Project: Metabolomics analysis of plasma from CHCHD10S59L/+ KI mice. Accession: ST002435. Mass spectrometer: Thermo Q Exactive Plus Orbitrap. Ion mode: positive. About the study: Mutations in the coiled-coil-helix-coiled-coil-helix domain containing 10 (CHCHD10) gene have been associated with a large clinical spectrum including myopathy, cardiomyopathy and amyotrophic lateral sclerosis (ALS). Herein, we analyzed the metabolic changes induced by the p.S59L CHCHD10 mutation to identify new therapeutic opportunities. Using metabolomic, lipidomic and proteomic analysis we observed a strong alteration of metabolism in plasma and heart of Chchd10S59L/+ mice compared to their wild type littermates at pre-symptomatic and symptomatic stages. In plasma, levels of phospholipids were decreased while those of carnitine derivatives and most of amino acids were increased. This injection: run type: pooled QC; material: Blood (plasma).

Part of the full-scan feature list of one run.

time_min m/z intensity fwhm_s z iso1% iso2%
6.83 540.250 4.7e5 4 - - -
6.84 150.059 1.8e6 2 - - -
6.84 122.911 6.7e5 2 - - -
6.86 123.928 7.6e5 3 - - -
6.86 118.087 1.7e6 7 - - -
6.86 482.326 5.5e5 4 - - -
6.87 61.041 6.1e5 5 - - -
6.88 58.066 7.3e5 2 - - -
6.89 112.896 1.7e6 13 - - -
6.89 114.893 4.7e5 16 - - -
6.89 818.609 7.2e5 3 1 60 -
6.90 58.066 9.1e5 3 - - -
6.91 766.578 1.0e6 3 1 44 -
6.91 480.310 7.7e5 5 - - -
6.91 393.894 5.8e5 5 1 19 -
6.91 820.624 5.8e5 4 1 61 -
6.91 309.932 4.1e5 6 - - -
6.91 409.284 8.2e5 4 1 30 -
6.91 227.969 5.2e5 6 - - -
6.92 77.080 1.6e6 7 - - -
6.92 824.619 6.1e5 4 1 55 -
6.92 98.985 5.0e5 2 - - -
6.92 830.574 1.4e6 3 1 59 -
6.92 152.148 1.0e6 5 1 8 -
6.93 133.032 2.2e6 6 1 6 -
6.93 125.000 5.8e5 3 - - -
6.93 371.328 5.8e5 4 1 32 -
6.93 339.248 4.7e5 6 - - -
6.93 376.201 1.7e6 6 1 24 -
6.93 104.053 1.4e6 7 - - -
6.94 847.547 1.3e6 8 - - -
6.94 338.245 2.3e6 6 - - -
6.94 820.587 1.3e6 4 1 55 -
6.94 838.634 5.5e5 8 1 40 -
6.95 61.041 6.0e5 1 - - -
6.95 86.061 6.0e5 22 - - -
6.95 118.087 2.0e6 6 - - -
6.95 795.612 1.3e6 5 - - -
6.95 98.985 9.2e5 3 - - -
6.95 516.250 4.7e5 8 - - -
6.96 125.000 9.1e5 2 - - -
6.96 797.627 4.4e5 4 - - -
6.97 58.066 4.8e5 1 - - -
6.97 478.294 2.1e6 5 1 26 -
6.97 260.186 1.0e6 7 1 25 -
6.98 106.087 1.6e6 13 - - -
6.98 61.041 5.8e5 2 - - -
6.98 792.593 1.9e6 3 1 48 -
6.98 797.591 1.4e6 3 - - -
6.98 828.554 1.4e6 3 1 51 40
6.98 492.250 4.3e5 8 - - -
6.99 125.000 1.1e6 2 - - -
6.99 58.066 4.7e5 1 - - -
6.99 83.061 1.1e6 6 - - -
7.00 796.587 2.8e6 4 - - -
7.00 794.571 4.7e5 5 1 47 -
7.01 116.071 2.4e6 6 - - -
7.01 112.076 5.3e5 33 - - -
7.02 454.294 2.6e6 7 1 27 -
7.02 106.087 1.9e6 18 - - -
7.02 118.087 2.1e6 8 - - -
7.02 88.076 1.0e6 16 - - -
7.02 98.985 1.0e6 3 - - -
7.03 792.556 4.7e5 4 1 71 -
7.03 237.087 6.7e5 7 1 17 -
7.05 851.577 8.5e5 6 1 66 -
7.06 122.925 2.3e6 3 - - -
7.06 818.512 1.9e6 5 1 51 -
7.06 125.000 1.8e6 4 - - -
7.06 61.041 6.3e5 3 - - -
7.06 144.066 1.5e6 12 - - -
7.06 800.655 5.0e5 4 - - -
7.07 778.541 5.4e5 6 - - -
7.08 83.061 9.0e5 1 - - -
7.08 768.557 5.1e5 4 1 64 -
7.09 798.601 1.6e6 6 - - -
7.09 834.587 1.3e6 5 1 47 -
7.09 742.578 7.3e5 4 1 49 -
7.09 173.092 7.7e5 7 - - -
7.10 116.071 2.3e6 1 - - -
7.10 98.985 1.6e6 5 - - -
7.10 838.575 6.2e5 5 - - -
7.10 832.572 4.8e5 9 1 68 -
7.10 799.606 8.3e5 6 - - -
7.13 125.000 2.8e6 2 - - -
7.13 151.116 9.8e5 20 - - -
7.13 61.041 6.1e5 11 - - -
7.14 771.611 5.2e5 4 - - -
7.15 116.071 2.6e6 5 - - -
7.15 83.061 1.1e6 2 - - -
7.15 166.063 5.2e5 6 - - -
7.15 776.610 4.5e5 4 - - -
7.15 282.280 4.0e5 26 - - -
7.16 770.572 2.7e6 4 1 38 -
7.16 343.296 2.2e6 5 1 34 -
7.16 770.607 9.0e5 10 - - -
7.16 774.639 5.6e5 3 1 53 -
7.16 150.059 6.2e5 5 - - -
7.16 215.085 4.3e5 6 - - -
7.17 810.544 1.0e6 2 - - -
7.17 381.252 8.9e5 2 - - -
7.17 240.233 5.5e5 3 - - -
7.17 807.560 1.7e6 5 - - -
7.18 794.511 1.1e6 7 1 50 -
7.18 238.100 4.6e5 13 - - -
7.18 811.546 4.1e5 3 - - -
7.18 149.100 1.2e6 29 - - -
7.18 764.600 8.5e5 4 - - -
7.19 131.090 5.8e5 22 - - -
7.19 114.092 5.6e5 34 - - -
7.19 144.066 1.8e6 12 - - -
7.19 172.133 5.3e5 21 - - -
7.20 104.108 5.0e5 6 - - -
7.21 828.613 4.7e5 9 - - -
7.21 759.109 4.4e5 6 1 61 -
7.22 158.082 1.9e6 102 1 12 -
7.22 174.076 7.1e5 31 - - -
7.22 158.118 4.8e5 4 - - -
7.22 790.049 4.1e5 2 - - -
7.22 185.077 9.4e5 8 - - -
7.23 747.612 1.9e6 3 1 24 -
7.23 758.021 7.3e5 4 1 53 -
7.23 827.602 5.1e5 5 - - -
7.23 764.609 7.8e5 2 - - -
7.23 759.139 5.1e5 3 1 49 -
7.23 857.577 4.0e5 4 - - -
7.24 744.593 2.6e6 3 1 50 -
7.24 820.552 1.2e6 4 1 53 -
7.24 160.097 9.7e5 70 - - -
7.24 824.582 8.4e5 7 1 34 -
7.24 118.087 2.2e6 8 - - -
7.24 826.599 8.3e5 4 - - -
7.24 192.069 6.3e5 13 - - -
7.24 864.515 4.9e5 6 1 63 -
7.25 116.071 2.6e6 5 - - -
7.25 856.573 7.1e5 6 - - -
7.25 822.604 5.3e5 3 1 47 -
7.25 814.598 4.6e5 3 1 69 -
7.25 830.593 4.2e5 3 1 59 -
7.25 88.076 1.1e6 9 - - -
7.26 748.585 8.3e5 3 - - -
7.26 842.593 6.6e5 9 - - -
7.27 718.577 4.9e5 5 - - -
7.27 782.514 4.5e5 3 1 62 -
7.27 822.566 1.5e6 4 1 47 -
7.27 72.082 7.6e5 6 - - -
7.27 754.539 5.3e5 5 1 42 -
7.27 768.496 4.2e5 3 - - -
7.28 770.512 2.3e6 3 1 42 -
7.28 854.532 1.8e6 3 1 43 19
7.28 838.537 1.7e6 3 1 44 -
7.28 83.061 1.2e6 4 - - -
7.28 88.076 1.1e6 1 - - -
7.28 836.518 7.4e5 5 - - -
7.28 86.097 4.2e5 12 - - -
7.28 852.514 4.0e5 5 1 56 -
7.28 400.795 8.1e5 5 - - -
7.28 112.896 6.9e5 3 - - -
7.29 858.588 4.4e5 9 - - -
7.30 772.526 2.7e6 3 1 45 17
7.30 730.541 2.6e6 5 1 45 -
7.30 76.077 6.1e5 8 - - -
7.30 61.041 6.0e5 3 - - -
7.30 122.925 8.7e5 19 - - -
7.30 401.297 4.3e5 3 - - -
7.31 797.558 1.3e6 5 - - -
7.31 98.985 4.9e5 1 - - -
7.31 840.547 4.3e5 7 - - -
7.32 776.578 2.5e6 6 1 39 10
7.32 812.547 1.7e6 7 1 48 -
7.32 796.554 2.7e6 5 - - -
7.32 720.592 1.1e6 3 1 46 -
7.33 828.541 2.6e6 8 1 47 -
7.33 392.797 2.1e6 6 2 43 -
7.33 786.567 9.1e5 4 1 48 -
7.34 276.145 8.5e5 28 - - -
7.34 720.556 7.4e5 4 1 44 11
7.34 112.896 6.2e5 8 - - -
7.34 802.561 7.3e5 4 - - -
7.34 391.789 6.3e5 8 - - -
7.35 138.055 1.6e6 5 1 10 -
7.35 810.532 8.0e5 4 - - -
7.35 838.565 7.7e5 14 1 52 -
7.35 413.803 5.9e5 4 2 50 -
7.36 802.526 7.5e5 6 1 61 -
7.37 827.505 3.1e6 6 - - -
7.37 386.779 1.6e6 4 2 47 -
7.37 122.097 1.2e6 7 - - -
7.37 706.540 1.6e6 4 1 45 13
7.37 172.095 8.6e5 6 1 9 -
7.37 98.985 4.9e5 6 - - -
7.38 88.076 1.2e6 6 - - -
7.38 188.069 4.5e5 6 - - -
7.38 125.000 4.4e5 7 - - -
7.38 114.092 6.3e5 54 - - -
7.39 132.102 2.5e6 68 - - -
7.39 794.534 1.8e6 5 1 43 -
7.39 84.912 9.7e5 2 - - -
7.40 770.536 1.4e6 5 - - -
7.41 830.557 2.2e6 11 1 45 -
